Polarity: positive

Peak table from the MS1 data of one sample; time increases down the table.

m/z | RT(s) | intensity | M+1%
113.965 | 868 | 1.6e1 | -
154.965 | 868 | 1.4e1 | -
596.609 | 868 | 1.3e1 | -
483.264 | 869 | 6.6e1 | -
507.265 | 869 | 4.4e1 | -
604.560 | 869 | 1.8e1 | -
141.954 | 869 | 1.6e1 | -
1043.437 | 869 | 1.3e1 | -
965.515 | 869 | 6.3e1 | -
966.536 | 869 | 3.2e1 | -
502.219 | 869 | 2.2e1 | -
100.009 | 869 | 2.1e1 | -
313.268 | 869 | 2.0e1 | -
534.504 | 869 | 1.8e1 | -
467.268 | 870 | 4.2e1 | -
270.589 | 870 | 3.2e1 | -
113.013 | 870 | 3.1e1 | -
302.976 | 870 | 2.4e1 | -
291.605 | 870 | 2.0e1 | -
538.192 | 870 | 1.9e1 | -
470.473 | 870 | 1.4e1 | -
965.528 | 871 | 6.1e1 | -
141.981 | 871 | 4.3e1 | -
550.525 | 871 | 2.6e1 | -
145.956 | 871 | 2.5e1 | -
988.508 | 871 | 2.5e1 | -
502.711 | 871 | 1.5e1 | 93
967.545 | 871 | 1.4e1 | -
137.960 | 871 | 1.2e1 | -
543.185 | 871 | 2.3e1 | -
271.596 | 871 | 2.1e1 | -
540.189 | 872 | 6.3e1 | -
223.988 | 872 | 3.5e1 | -
1021.467 | 872 | 2.8e1 | -
592.579 | 872 | 2.5e1 | -
115.963 | 872 | 2.3e1 | -
144.985 | 872 | 2.0e1 | -
454.428 | 872 | 1.8e1 | -
582.570 | 872 | 1.8e1 | -
110.015 | 872 | 1.6e1 | -
571.458 | 872 | 1.5e1 | -
452.427 | 872 | 1.3e1 | -
536.172 | 872 | 2.2e1 | -
630.580 | 872 | 1.4e1 | -
101.508 | 872 | 1.3e1 | -
476.434 | 872 | 1.3e1 | -
552.542 | 873 | 2.8e1 | -
632.605 | 873 | 1.6e1 | -
646.613 | 873 | 1.3e1 | -
158.965 | 873 | 1.3e1 | -
600.548 | 873 | 1.2e1 | -
763.444 | 873 | 4.3e1 | -
610.639 | 873 | 1.3e1 | -
947.529 | 873 | 1.3e1 | -
527.231 | 874 | 4.8e1 | -
223.982 | 874 | 3.1e1 | -
615.401 | 874 | 1.5e1 | -
622.605 | 874 | 1.4e1 | -
658.624 | 874 | 1.3e1 | -
1022.467 | 874 | 1.2e1 | -
483.269 | 874 | 4.5e1 | -
478.432 | 874 | 2.2e1 | -
636.619 | 874 | 1.7e1 | -
243.886 | 875 | 4.4e1 | -
705.440 | 875 | 1.4e1 | -
100.013 | 875 | 1.4e1 | -
137.963 | 875 | 1.3e1 | -
138.970 | 875 | 1.7e1 | -
506.453 | 876 | 3.0e1 | -
502.421 | 876 | 1.2e1 | -
564.533 | 876 | 3.4e1 | -
496.481 | 876 | 2.4e1 | -
482.470 | 877 | 2.1e1 | -
561.418 | 877 | 1.5e1 | -
574.538 | 877 | 1.5e1 | -
670.624 | 877 | 1.3e1 | -
588.534 | 878 | 2.2e1 | -
470.464 | 878 | 2.0e1 | -
624.640 | 878 | 1.5e1 | -
551.536 | 878 | 1.5e1 | -
243.882 | 878 | 4.6e1 | -
566.555 | 878 | 2.9e1 | -
578.561 | 879 | 2.8e1 | -
101.502 | 879 | 1.3e1 | -
140.996 | 879 | 5.2e1 | -
494.467 | 879 | 3.7e1 | -
510.501 | 879 | 2.5e1 | -
609.601 | 879 | 1.5e1 | -
592.565 | 880 | 2.9e1 | -
546.486 | 880 | 1.6e1 | -
630.590 | 880 | 1.5e1 | -
529.233 | 880 | 1.4e1 | -
480.442 | 880 | 3.6e1 | -
576.533 | 880 | 2.6e1 | -
590.550 | 880 | 2.3e1 | -
572.507 | 880 | 2.3e1 | -
464.430 | 880 | 2.1e1 | -
110.018 | 880 | 1.4e1 | -
506.468 | 881 | 4.3e1 | -
223.983 | 881 | 3.3e1 | -
562.525 | 881 | 3.1e1 | -
654.329 | 881 | 2.6e1 | -
648.637 | 881 | 1.9e1 | -
495.478 | 881 | 1.5e1 | -
600.399 | 881 | 3.3e1 | -
601.418 | 881 | 2.4e1 | -
485.288 | 881 | 2.2e1 | -
302.979 | 881 | 2.1e1 | -
508.255 | 881 | 1.6e1 | -
619.417 | 881 | 1.6e1 | -
539.177 | 882 | 6.3e1 | -
529.384 | 882 | 5.7e1 | -
617.414 | 882 | 3.2e1 | -
726.484 | 882 | 3.4e1 | 56
644.607 | 882 | 2.4e1 | -
616.415 | 882 | 1.9e1 | -
534.501 | 883 | 3.3e1 | -
630.605 | 883 | 2.0e1 | -
621.610 | 883 | 1.6e1 | -
494.470 | 883 | 3.7e1 | -
608.593 | 883 | 2.9e1 | -
604.577 | 883 | 2.3e1 | -
634.616 | 883 | 2.3e1 | -
399.304 | 883 | 1.8e1 | -
621.593 | 883 | 1.3e1 | -
655.384 | 884 | 1.3e1 | -
467.261 | 884 | 3.1e1 | -
632.602 | 884 | 2.2e1 | -
484.476 | 884 | 2.2e1 | -
615.392 | 884 | 1.7e1 | -
523.511 | 884 | 1.6e1 | -
575.534 | 884 | 1.3e1 | -
496.473 | 885 | 3.1e1 | -
492.443 | 885 | 3.1e1 | -
636.646 | 885 | 2.4e1 | -
599.408 | 885 | 1.7e1 | -
456.449 | 885 | 1.8e1 | -
614.560 | 885 | 1.6e1 | -
555.557 | 885 | 1.2e1 | -
145.955 | 886 | 3.0e1 | -
504.455 | 886 | 2.8e1 | -
618.589 | 886 | 2.7e1 | -
487.361 | 886 | 1.4e1 | -
244.884 | 886 | 1.4e1 | -
182.960 | 886 | 5.5e1 | -
141.986 | 886 | 3.7e1 | -
550.521 | 886 | 2.9e1 | -
662.646 | 886 | 2.4e1 | -
540.195 | 886 | 1.4e1 | -
518.465 | 887 | 3.0e1 | -
568.574 | 887 | 2.8e1 | -
562.531 | 887 | 2.8e1 | -
270.093 | 887 | 1.9e1 | -
101.507 | 887 | 1.8e1 | -
481.453 | 887 | 1.5e1 | -
141.981 | 887 | 5.3e1 | -
522.496 | 887 | 3.4e1 | -
608.609 | 887 | 2.9e1 | -
508.260 | 887 | 2.8e1 | -
623.634 | 887 | 1.4e1 | -
223.988 | 888 | 3.4e1 | -
543.190 | 888 | 2.0e1 | -
507.490 | 888 | 1.7e1 | -
578.555 | 888 | 3.5e1 | -
554.557 | 888 | 3.0e1 | -
466.424 | 888 | 2.6e1 | -
144.975 | 888 | 2.2e1 | -
137.968 | 888 | 1.5e1 | -
494.469 | 889 | 4.8e1 | -
1082.883 | 889 | 3.3e1 | 73
590.552 | 889 | 2.7e1 | -
498.491 | 889 | 2.5e1 | -
582.594 | 889 | 2.5e1 | -
467.275 | 889 | 2.4e1 | -
581.578 | 889 | 1.6e1 | -
482.464 | 889 | 4.3e1 | -
546.490 | 889 | 2.8e1 | -
1084.206 | 889 | 1.7e1 | -
1099.197 | 889 | 1.6e1 | -
548.521 | 890 | 3.6e1 | -
454.220 | 890 | 2.7e1 | -
558.500 | 890 | 2.0e1 | -
622.619 | 890 | 3.0e1 | -
875.514 | 890 | 2.5e1 | -
527.418 | 890 | 2.1e1 | -
537.515 | 890 | 2.0e1 | -
647.603 | 890 | 1.6e1 | -
633.612 | 890 | 1.4e1 | -
541.197 | 891 | 3.6e1 | -
609.608 | 891 | 2.1e1 | -
508.475 | 891 | 4.5e1 | -
534.489 | 891 | 4.4e1 | -
532.482 | 891 | 3.3e1 | -
574.529 | 891 | 2.4e1 | -
495.469 | 891 | 2.3e1 | -
660.647 | 891 | 2.0e1 | -
567.564 | 891 | 2.0e1 | -
564.545 | 892 | 4.6e1 | -
505.246 | 892 | 4.5e1 | -
548.512 | 892 | 3.8e1 | -
